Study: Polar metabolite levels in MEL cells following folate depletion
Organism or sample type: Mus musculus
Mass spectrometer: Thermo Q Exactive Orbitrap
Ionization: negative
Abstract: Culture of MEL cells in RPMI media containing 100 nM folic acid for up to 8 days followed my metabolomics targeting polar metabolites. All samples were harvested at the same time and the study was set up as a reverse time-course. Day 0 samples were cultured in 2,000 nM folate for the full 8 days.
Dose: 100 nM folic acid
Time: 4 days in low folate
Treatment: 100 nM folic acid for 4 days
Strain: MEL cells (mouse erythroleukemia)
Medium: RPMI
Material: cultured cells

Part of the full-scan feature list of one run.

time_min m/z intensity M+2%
9.12 408.061 2.6e5 -
9.12 116.960 2.1e5 -
9.12 396.085 1.4e5 -
9.12 152.981 1.2e5 -
9.12 398.059 1.2e5 -
9.12 88.988 1.0e5 -
9.12 353.074 1.0e5 -
9.12 153.017 9.3e4 -
9.12 143.108 8.0e4 -
9.12 152.036 7.6e4 -
9.12 156.968 7.5e4 -
9.12 116.973 6.3e4 -
9.12 300.041 5.1e4 -
9.12 173.082 4.7e4 -
9.16 374.115 5.2e5 -
9.16 143.035 4.4e5 -
9.16 347.027 4.0e5 -
9.16 318.078 3.6e5 -
9.16 90.972 3.1e5 -
9.16 149.046 1.8e5 -
9.16 141.017 1.8e5 -
9.16 390.038 1.6e5 -
9.16 538.085 1.5e5 -
9.16 406.045 1.3e5 -
9.16 283.031 1.3e5 -
9.16 313.005 1.2e5 -
9.16 205.053 1.0e5 -
9.16 74.994 1.0e5 -
9.16 95.014 9.5e4 -
9.16 390.983 8.4e4 -
9.16 114.028 8.0e4 -
9.16 171.140 7.6e4 -
9.16 419.069 7.3e4 -
9.16 96.985 7.1e4 -
9.16 127.898 5.7e4 -
9.16 187.098 4.5e4 -
9.16 503.127 4.1e4 -
9.20 409.044 3.1e5 -
9.20 576.033 2.1e5 -
9.20 486.057 1.6e5 -
9.20 720.066 1.3e5 -
9.20 359.121 9.9e4 -
9.20 124.041 6.7e4 -
9.20 141.005 5.5e4 -
9.20 160.026 4.9e4 -
9.24 298.037 4.2e5 -
9.24 363.075 3.1e5 -
9.24 172.958 2.6e5 -
9.24 684.090 2.4e5 -
9.24 130.088 2.2e5 -
9.24 854.136 2.1e5 -
9.24 382.064 2.0e5 -
9.24 842.173 1.7e5 -
9.24 692.118 1.2e5 -
9.24 190.008 1.1e5 -
9.28 73.570 3.8e5 -
9.28 73.568 2.6e5 -
9.28 558.066 2.0e5 -
9.28 337.090 1.7e5 -
9.28 116.983 1.3e5 -
9.31 121.041 3.4e5 -
9.31 121.030 2.8e5 -
9.37 519.097 8.5e4 -
9.41 501.218 6.0e4 -
9.41 515.233 4.2e4 -
9.56 505.081 8.0e4 -
9.64 506.055 4.0e4 -
9.67 507.098 2.4e4 -
9.80 134.048 4.6e5 -
9.86 512.179 2.9e4 -
9.90 507.079 4.3e4 -
9.92 331.047 5.0e5 -
9.92 146.035 4.7e5 -
9.92 338.074 4.5e5 -
9.92 146.062 3.1e5 -
9.96 186.026 4.4e5 -
9.96 184.002 3.4e5 -
9.99 558.067 4.7e5 -
9.99 112.988 4.1e5 -
9.99 343.092 4.1e5 -
9.99 202.004 3.3e5 -
9.99 130.051 3.2e5 -
9.99 114.056 2.8e5 -
9.99 437.022 2.7e5 -
9.99 443.106 2.0e5 -
9.99 116.036 2.0e5 -
9.99 389.015 1.6e5 -
9.99 102.020 1.5e5 -
10.01 510.159 4.1e4 -
10.03 110.025 5.0e5 -
10.03 315.097 4.4e5 -
10.03 123.902 4.2e5 -
10.03 200.026 2.7e5 -
10.03 215.005 2.3e5 -
10.03 125.900 1.7e5 -
10.03 349.028 1.6e5 -
10.07 114.020 3.9e5 -
10.07 134.048 3.7e5 -
10.07 290.035 3.5e5 -
10.07 405.045 2.5e5 -
